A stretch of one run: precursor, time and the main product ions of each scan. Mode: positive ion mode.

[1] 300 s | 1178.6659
vs, over 50%: 1178.6682. m, 5 to 20%: 405.1931, 672.0027, 377.8785, 538.3199, 1065.6003, 239.1575, 1079.2689, 272.0298, 532.8789, 205.1562, 281.0747, 964.9108, 398.1533, 747.5967, 185.1649, 621.3505, 946.5541, 881.0636, 461.9083, 1068.7134, 1123.0010, 1168.8517, 681.1190, 393.2084, 849.4964, 909.0259, 926.3527.

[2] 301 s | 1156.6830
vs, over 50%: 1156.6827. s, 20 to 50%: 669.4145, 538.3266. m, 5 to 20%: 443.2495, 945.5223, 212.1647, 425.2424, 946.5266, 556.3349, 752.4514, 601.3544, 338.2107, 602.3668, 184.1676, 458.2609, 1139.6737, 858.4919, 258.1101, 327.1628, 354.1866, 444.2542, 470.2593, 541.2912, 714.4442, 353.1805, 488.2694, 204.1037, 1044.6110.

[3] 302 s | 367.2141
vs, over 50%: 183.1828, 350.3178. s, 20 to 50%: 237.0704, 289.0031, 279.2293, 258.9513, 151.0817, 166.1602, 227.0920, 365.2479, 117.0876, 278.8360, 321.1615, 259.0865, 363.1989, 351.2143, 121.0637, 209.1256, 231.0236, 254.1615, 349.3215, 337.1961, 125.0167, 128.0836, 349.2511, 277.9034, 365.2819, 283.1401.

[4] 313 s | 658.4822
vs, over 50%: 175.1348, 117.0896. s, 20 to 50%: 291.2145, 233.1764. m, 5 to 20%: 159.1408, 484.3730, 419.1815, 310.2296, 483.3440, 621.2809, 291.1700, 349.2007, 168.0892, 87.0764, 461.0941, 184.8759, 327.1782, 595.3370, 309.2250, 566.9962, 292.2176, 603.3753, 640.4601.

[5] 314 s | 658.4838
vs, over 50%: 117.0916. s, 20 to 50%: 175.1323, 233.1777. m, 5 to 20%: 291.2160, 115.0734, 367.2673, 349.2512, 234.1778, 407.2968, 416.2794, 555.9648, 656.8010, 419.6905, 619.7513. w, up to 5%: 172.9816, 214.0496, 648.2736, 119.0895, 203.1396, 213.0677, 425.2996, 504.2513, 541.0002, 599.4293, 658.4879, 415.7488, 159.1406, 465.3322.

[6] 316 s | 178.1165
vs, over 50%: 119.0491. s, 20 to 50%: 91.0528, 158.9602, 114.9468. m, 5 to 20%: 154.9379, 146.9266, 149.0598, 134.9949.

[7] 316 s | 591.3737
vs, over 50%: 591.3719. m, 5 to 20%: 493.2177, 547.4031, 483.1628, 157.9860, 552.3983, 481.2161, 380.9654, 244.2192. w, up to 5%: 589.3387, 281.0462, 581.2845, 588.4075.

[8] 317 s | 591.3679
vs, over 50%: 591.3680. m, 5 to 20%: 273.1924, 182.1277, 351.2502, 411.2083, 447.4076, 140.0781, 375.2448, 548.5431, 287.0198, 322.2440, 479.8458, 488.3209, 384.2520, 170.0882, 545.0576, 275.2782, 478.0020, 518.0140, 552.0101, 553.3666, 566.0060, 588.4241, 589.8358, 252.1423, 545.3728.

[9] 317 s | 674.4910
vs, over 50%: 335.2207, 671.8578, 657.4960, 621.9986, 291.2225, 331.2362, 369.2346, 117.0924, 386.6983, 612.9254, 344.1195, 401.1349, 635.9766, 193.1057, 599.4239, 659.4771, 449.1655, 615.0505, 381.0578. s, 20 to 50%: 175.1300, 367.0142, 371.2442, 535.0707, 633.9998, 87.0426, 127.0544, 259.1781, 461.0114.

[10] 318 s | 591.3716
vs, over 50%: 591.3724. m, 5 to 20%: 487.3216, 545.3626, 571.4002, 520.9453, 212.1432, 268.1293, 486.9754, 247.0917, 311.1592, 178.1214, 589.3913, 439.2445, 565.2311, 381.2372. w, up to 5%: 375.2771, 537.1509, 216.9507, 427.0160, 574.3586, 589.1049.

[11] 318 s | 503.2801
vs, over 50%: 503.2860. m, 5 to 20%: 436.6819, 445.7637, 168.0666, 399.2426, 343.0275, 384.2468, 344.1292, 91.0402, 283.1554, 184.9864, 374.9969, 460.1708, 233.0387. w, up to 5%: 457.2789, 501.3322, 381.2853.

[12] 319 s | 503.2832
vs, over 50%: 503.2806. m, 5 to 20%: 387.1739, 501.3302, 395.1616, 256.0540, 301.1517, 458.0892, 437.1459, 457.2823, 99.0765, 264.1642, 188.9721, 341.1923, 501.2507, 147.1197, 209.9067, 281.0281, 343.0762, 365.0263, 310.0275. w, up to 5%: 304.1814, 400.2418, 477.3972, 255.0018.

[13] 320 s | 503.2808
vs, over 50%: 503.2846. m, 5 to 20%: 339.0269, 457.2772, 285.9539, 204.1317, 173.0791, 419.7719, 286.9837, 459.2748, 117.0938, 231.1753, 383.2279, 337.2394, 460.2007, 483.0659, 482.2445, 491.2004, 284.8215, 501.1658.

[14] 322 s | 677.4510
vs, over 50%: 677.4420. m, 5 to 20%: 251.1889, 350.2531, 339.2172, 367.2509, 633.0688, 117.0897, 191.1294, 567.0308, 171.0126, 643.0696, 204.1291, 383.2472, 274.1598, 471.2627, 498.9937, 589.3840, 256.9599, 409.2875, 674.5201, 457.2405, 568.0635, 672.9113, 451.0024, 529.0054, 249.1001, 656.3766, 509.8928.

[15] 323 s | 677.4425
vs, over 50%: 677.4440. m, 5 to 20%: 321.2492, 157.1015, 206.9444, 161.0002, 674.4990, 358.2551, 563.0582. w, up to 5%: 274.9971, 360.6911, 384.1395, 593.1818, 355.2398, 438.1917, 613.7886, 339.1704, 315.1568, 371.1961, 579.0157, 531.0098, 658.9766, 675.3937, 335.1606, 150.0103, 658.1479, 244.9469, 416.1979, 350.9366.

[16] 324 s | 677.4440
vs, over 50%: 677.4408. w, up to 5%: 640.3702, 116.0712, 309.0192, 375.3896, 165.0920, 641.4858, 173.0640, 341.8877, 639.1744, 631.7536, 230.9284, 624.2535, 238.1175, 380.1873, 642.0403, 439.8960, 656.9962, 657.7104, 399.2777, 278.8672, 561.3677, 274.1017, 339.2713, 417.2423, 493.2075, 543.2611, 639.0441.

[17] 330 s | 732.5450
vs, over 50%: 732.5518. s, 20 to 50%: 117.0919, 384.2191, 175.1334. m, 5 to 20%: 99.0846, 187.0175, 279.0579, 419.2783, 621.0243, 672.0414, 692.4126, 729.0493, 291.2152, 730.3286, 176.1341, 407.0358, 233.1714, 383.2446, 448.3080, 574.4693, 716.5383, 100.0722, 257.0941, 384.2567, 593.3340, 717.5281, 386.2269, 729.4044.

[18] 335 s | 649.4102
vs, over 50%: 649.4158. m, 5 to 20%: 454.2369, 347.2202, 313.1402, 603.4214, 564.9809, 337.2356, 348.2648, 610.9859, 171.0067, 243.2868, 646.1741, 459.0297, 604.4281, 633.1264, 349.1110, 359.2245, 625.1835, 635.0895.

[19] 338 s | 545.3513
vs, over 50%: 387.2516, 532.9821, 235.0392, 451.1746, 543.1530, 447.2934, 454.0724, 399.0874, 199.1713, 292.2219, 177.1242, 356.9994, 503.3267, 528.2877, 420.9594, 484.8089. s, 20 to 50%: 461.5390, 462.2871.

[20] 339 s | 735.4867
vs, over 50%: 735.4814. m, 5 to 20%: 280.2684, 399.2488, 379.1916, 440.1490, 494.2672, 262.1646, 502.9234, 557.3188, 349.0467, 309.9509, 666.1114, 234.1828, 678.2251, 711.1049, 732.7267, 647.0627, 349.1778, 373.2228, 645.0036, 695.0693, 555.1326, 639.0558, 675.3627, 733.5552. w, up to 5%: 267.0167, 689.4894, 715.5125.

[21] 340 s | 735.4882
vs, over 50%: 735.4896. m, 5 to 20%: 586.0602, 379.2301, 425.0362, 728.4369, 720.9847, 679.8685. w, up to 5%: 314.1799, 733.8642, 305.0614, 336.0026, 389.8823, 306.1031, 291.2205, 605.1446, 677.0054, 422.1673, 163.0199, 377.2286, 429.2249, 733.0590, 733.5181, 392.2787, 630.3956, 388.3281, 405.0337, 591.0392, 677.4448.

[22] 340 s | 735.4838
vs, over 50%: 735.4839. m, 5 to 20%: 732.5474, 101.0592, 109.1046, 733.0752, 121.0255, 484.2603. w, up to 5%: 187.1517, 201.1184, 526.1430, 693.9914, 381.2478, 293.1827, 543.2524, 471.2144, 714.6270, 632.3872, 315.0085, 346.0312, 318.1029, 365.3989, 435.0758, 505.2401, 573.0178, 635.2201, 503.1122.

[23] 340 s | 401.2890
vs, over 50%: 401.2864. m, 5 to 20%: 399.2731, 377.9970, 399.2273. w, up to 5%: 232.8931, 130.9795, 139.0134, 270.0586, 221.9265, 249.0149, 301.1349, 115.9582, 368.0326, 135.0844, 359.0446, 215.0822, 347.9859, 151.9824, 111.1130, 193.9781, 232.9204, 145.0097, 374.1865.

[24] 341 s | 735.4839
vs, over 50%: 735.4891. m, 5 to 20%: 732.5374. w, up to 5%: 353.2015, 135.0994, 279.9923, 286.7040, 381.1609, 693.0394, 450.7546, 613.3729, 713.1475, 323.2750, 376.2403, 598.5892, 159.0828, 466.2830, 660.2487, 605.1368, 698.0037, 608.0413, 283.1526, 356.9530, 369.2776, 720.8015, 646.9991, 655.3328, 677.3715, 717.2333.

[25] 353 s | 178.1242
vs, over 50%: 178.1225. s, 20 to 50%: 119.0501. m, 5 to 20%: 133.9725, 91.0556, 89.0577, 95.0827, 121.0593, 120.0517, 169.0747.

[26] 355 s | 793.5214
vs, over 50%: 793.5311. m, 5 to 20%: 460.3034, 259.1621, 175.1269, 473.3085, 233.1547, 233.1763, 270.0398, 159.1111, 212.0492, 585.1457, 749.9937. w, up to 5%: 381.2302, 425.3004, 791.5919, 209.0789, 350.2663, 651.5497, 399.2536, 639.1121, 770.9672, 790.5821, 791.4928, 774.5959.

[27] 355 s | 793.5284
vs, over 50%: 793.5306. m, 5 to 20%: 791.5816, 773.5689, 415.0404, 700.9899, 788.5933, 790.5520. w, up to 5%: 133.9813, 87.0420, 99.0783, 437.0031, 479.2355, 697.0685, 714.4302, 763.1872, 417.3033, 176.1314, 429.1695, 456.7793, 169.0117, 399.2585, 746.9993, 751.0035, 441.1203, 757.0033, 124.0886, 729.1006, 263.1991.

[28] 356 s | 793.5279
vs, over 50%: 793.5312. m, 5 to 20%: 417.2644, 353.2379, 438.4643. w, up to 5%: 791.5581, 143.0197, 480.9268, 790.5485, 307.1458, 412.2671, 219.2060, 318.2248, 214.9839, 503.3139, 727.9834, 81.0302, 361.2365, 454.2615, 790.5923, 758.0524, 381.2397, 291.2139, 451.1708.

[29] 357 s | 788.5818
vs, over 50%: 788.5800, 763.7286. s, 20 to 50%: 117.0953, 721.2847, 115.0757, 471.2048, 173.1140, 184.0706, 213.1608, 721.0066, 665.8878, 699.3986, 536.0020, 782.5068, 701.1399, 714.2217, 747.0315, 347.0983, 476.2151, 621.4044, 774.5660, 567.2971.

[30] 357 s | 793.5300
vs, over 50%: 793.5261. m, 5 to 20%: 789.5757, 790.5802, 437.8832, 675.2543, 695.3758, 773.5540, 81.0688, 589.2897. w, up to 5%: 129.0706, 302.0471, 355.0686, 437.2997, 740.4666, 233.0403, 255.1349, 702.5323, 315.1884, 791.0353, 685.3553, 163.1104, 557.3085, 731.9023, 791.4417, 257.8897, 449.3621, 674.7906, 790.6490.

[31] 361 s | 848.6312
vs, over 50%: 848.6387. s, 20 to 50%: 117.0925, 233.1727, 175.1339. m, 5 to 20%: 832.6115, 459.3240, 291.2160, 133.0975, 99.0808, 116.9493, 313.2689, 292.2173, 581.4288, 840.9829, 173.1122, 243.0003, 305.1975, 790.7215, 240.1242, 610.7985, 175.0437. w, up to 5%: 397.1102, 513.1932, 605.3886, 607.6539, 361.1936, 733.5477, 757.7529.

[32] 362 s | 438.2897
vs, over 50%: 438.2870. m, 5 to 20%: 436.2679, 145.0892, 381.1036, 350.3040, 137.0993, 253.1705, 99.0404, 140.0797, 269.2358, 379.2065. w, up to 5%: 345.1981.

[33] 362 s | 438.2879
vs, over 50%: 438.2922. m, 5 to 20%: 117.0930, 430.8521, 325.8486, 435.7606, 233.1769, 239.1518. w, up to 5%: 394.2716, 200.1807, 429.8936, 257.1804, 381.1458, 427.0654, 179.1406, 287.2567, 167.0240, 81.0318, 266.2509, 147.1207, 273.9966, 321.2378, 413.0686, 426.0938.

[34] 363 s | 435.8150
vs, over 50%: 135.1152, 186.1221, 342.9988, 91.0516, 111.0441, 433.2453, 177.1638, 311.1878, 418.2411, 129.1100, 172.9995, 358.3681. s, 20 to 50%: 164.9045, 331.2149, 108.0464, 171.1014.

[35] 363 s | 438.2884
vs, over 50%: 438.2895. m, 5 to 20%: 435.7787, 175.1330, 156.1029, 436.7853, 326.1025, 413.0717, 436.2476, 415.2030.

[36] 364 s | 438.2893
vs, over 50%: 438.2903. m, 5 to 20%: 374.1854, 435.2820, 154.9778, 89.0577, 137.0988, 147.1176, 117.0942, 363.8324, 381.2459, 267.1756, 242.1723, 245.1443, 436.2346.

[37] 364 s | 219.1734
vs, over 50%: 219.1756. m, 5 to 20%: 203.1442, 163.1119, 135.0811, 164.1118, 161.1317. w, up to 5%: 157.1029.

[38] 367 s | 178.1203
vs, over 50%: 178.1224. s, 20 to 50%: 119.0512. m, 5 to 20%: 91.0560. w, up to 5%: 153.9374.

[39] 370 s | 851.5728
vs, over 50%: 851.5669. m, 5 to 20%: 161.0623, 228.1358, 807.9867, 277.1346, 681.0283, 250.1924, 148.0396, 233.1715, 549.3931, 506.3506, 130.1063. w, up to 5%: 750.4049, 483.2973, 719.3156, 677.0837, 848.6142, 815.7610, 849.5704, 603.4033, 743.2866.

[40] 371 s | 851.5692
vs, over 50%: 851.5715. m, 5 to 20%: 848.6111, 118.0946, 395.7029, 617.3796, 367.2632. w, up to 5%: 371.2167, 483.9951, 803.9498, 160.9587, 267.1700, 848.9835, 283.1424, 673.9125, 847.5790, 456.2761, 312.9177, 701.4767, 285.0075, 779.0020, 779.3016, 145.1052, 524.4069, 545.3661, 833.6161, 848.6678.

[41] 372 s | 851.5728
vs, over 50%: 851.5676. m, 5 to 20%: 521.5151, 111.0439, 540.2133, 849.5417, 323.0524. w, up to 5%: 247.0797, 438.2083, 838.7258, 234.1754, 446.9976, 548.3609, 805.0386, 848.1064, 848.6104, 114.1260, 620.6552.

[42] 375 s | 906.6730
vs, over 50%: 906.6777. s, 20 to 50%: 117.0960. m, 5 to 20%: 505.3409, 280.1921, 300.1082, 233.1863, 599.9261, 903.5810, 175.1340, 266.1999, 808.1201, 382.7981, 902.1104, 229.1214, 235.1672, 273.9978, 407.2881, 292.8995, 902.5088, 536.8201, 864.3940, 498.2677, 633.6949, 890.6565, 904.5630, 523.3091, 417.3151, 747.4652.

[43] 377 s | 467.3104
vs, over 50%: 467.3107. m, 5 to 20%: 186.1268, 117.0918. w, up to 5%: 312.1236, 313.1949, 215.1413, 124.0740, 406.2133, 192.9518, 209.1894, 446.2848, 118.0913, 427.7918, 235.1732, 287.1279, 308.9908, 408.2517, 450.2012.

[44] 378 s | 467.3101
vs, over 50%: 467.3109. w, up to 5%: 81.0280, 423.0125, 234.1853, 460.2222, 252.1588, 422.3079, 464.2864, 131.1091, 157.0999, 389.2400, 331.1964, 95.0880, 366.2164, 216.1510, 233.1751, 442.1627, 212.9285, 233.1510, 159.0216, 175.1103, 269.0190, 465.2698, 163.0936, 227.2045, 387.2022, 208.8099, 244.1281.

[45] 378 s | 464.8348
vs, over 50%: 233.1715, 117.0927, 115.0764. s, 20 to 50%: 174.0845, 371.2184, 81.0309, 463.2691, 81.0706, 161.1196, 282.2354, 99.0789, 446.1707, 270.8148, 328.8170, 299.0538, 277.1380, 279.1149, 297.0814, 215.1459, 267.1650, 132.9906, 175.1159, 243.1582, 281.1396.

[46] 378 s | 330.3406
vs, over 50%: 330.3385. m, 5 to 20%: 77.0055. w, up to 5%: 310.3088, 328.2809, 282.8420, 311.2597, 312.3333, 136.0768, 155.0237, 88.0759, 167.1038, 139.0161, 313.3351, 97.0077, 328.2499, 323.6993.

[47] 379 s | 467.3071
vs, over 50%: 467.3102. m, 5 to 20%: 447.3137, 217.9503, 409.2875, 186.1252, 427.3350, 117.0925, 461.5332, 255.1566, 391.2135, 452.1623, 456.8256. w, up to 5%: 456.3073, 227.1380, 397.0269, 421.0097, 87.0460, 109.1026, 283.0435, 403.8752, 449.2264, 465.2826.

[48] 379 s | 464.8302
vs, over 50%: 117.0902, 386.3010, 463.3099, 447.2998, 462.2948, 446.6717, 204.7649, 107.0872. s, 20 to 50%: 398.9829, 137.0587, 140.0682, 186.1249, 389.7754, 177.0113, 192.1376, 196.0932, 204.2317, 396.9561, 219.1642, 233.1318, 81.0298, 421.8386, 429.2848, 463.2229, 141.0883, 263.1195.

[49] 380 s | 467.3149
vs, over 50%: 467.3114. s, 20 to 50%: 117.0927. m, 5 to 20%: 186.1235, 175.1347, 400.4519, 125.0596, 131.0499, 464.7954, 447.2817, 119.1028, 195.1383, 275.0486, 316.2123, 143.1075, 361.0187, 233.1741, 291.2205, 260.1041, 199.1109.

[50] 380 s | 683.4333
vs, over 50%: 683.4387. m, 5 to 20%: 242.2832, 663.6281, 150.0968, 581.1093. w, up to 5%: 283.2654, 305.2115, 680.4642, 529.3618, 263.8882, 399.2106, 495.4063, 133.0858, 599.3373, 208.9081, 365.0891, 533.3778, 327.2958, 559.0487, 680.3670, 681.3666, 597.3206, 646.1170, 240.1845, 186.0828, 347.1682, 373.1541, 510.0483.

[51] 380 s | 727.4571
vs, over 50%: 727.4647. m, 5 to 20%: 279.2365, 293.1787, 431.1219, 453.2024, 397.2350, 725.3086, 393.2520, 177.1170, 287.1526, 681.3419, 241.1531, 269.2388, 413.9306, 443.3141, 507.2832, 704.0067, 238.9104, 226.9414, 706.4717.

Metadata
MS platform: maXis
Study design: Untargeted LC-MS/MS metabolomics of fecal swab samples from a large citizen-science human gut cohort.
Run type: blank
Title: AmericanGut3K dataset
